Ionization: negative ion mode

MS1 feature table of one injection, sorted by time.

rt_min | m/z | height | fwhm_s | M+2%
8.68 | 125.876 | 3.5e1 | 33 | -
8.68 | 206.974 | 1.4e1 | 4 | -
8.68 | 162.989 | 1.3e1 | 5 | -
8.68 | 180.902 | 6.1e0 | 4 | -
8.68 | 544.708 | 2.0e0 | 4 | -
8.69 | 190.925 | 1.3e1 | 2 | -
8.69 | 172.864 | 1.1e1 | 3 | -
8.69 | 122.898 | 9.1e0 | 5 | -
8.70 | 147.892 | 5.1e0 | 3 | -
8.70 | 190.842 | 3.0e0 | 3 | -
8.70 | 142.879 | 2.0e0 | 5 | -
8.71 | 134.898 | 1.7e1 | 4 | -
8.71 | 101.941 | 8.8e0 | 3 | -
8.72 | 195.812 | 1.1e1 | 4 | -
8.73 | 183.018 | 1.1e1 | 4 | -
8.73 | 187.983 | 8.1e0 | 3 | -
8.73 | 187.856 | 8.1e0 | 4 | -
8.73 | 220.848 | 3.0e0 | 3 | -
8.74 | 103.924 | 1.8e1 | 3 | -
8.74 | 198.873 | 5.1e0 | 3 | -
8.74 | 147.897 | 5.1e0 | 5 | -
8.74 | 151.892 | 4.1e0 | 5 | -
8.74 | 174.877 | 1.1e1 | 3 | -
8.75 | 173.872 | 1.2e1 | 4 | -
8.75 | 168.836 | 1.0e1 | 4 | -
8.75 | 287.777 | 4.1e0 | 4 | -
8.75 | 155.899 | 2.0e0 | 4 | -
8.76 | 162.889 | 3.0e0 | 5 | -
8.76 | 643.642 | 2.0e0 | 6 | -
8.77 | 153.874 | 1.1e1 | 3 | -
8.77 | 134.995 | 1.1e1 | 7 | -
8.77 | 135.904 | 8.9e0 | 7 | -
8.77 | 216.863 | 4.1e0 | 4 | -
8.77 | 660.682 | 2.0e0 | 4 | -
8.78 | 102.950 | 3.0e1 | 15 | -
8.78 | 141.865 | 9.1e0 | 6 | -
8.78 | 267.818 | 3.3e0 | 6 | -
8.78 | 170.878 | 3.0e0 | 4 | -
8.79 | 170.842 | 1.2e1 | 3 | -
8.79 | 162.984 | 1.1e1 | 5 | -
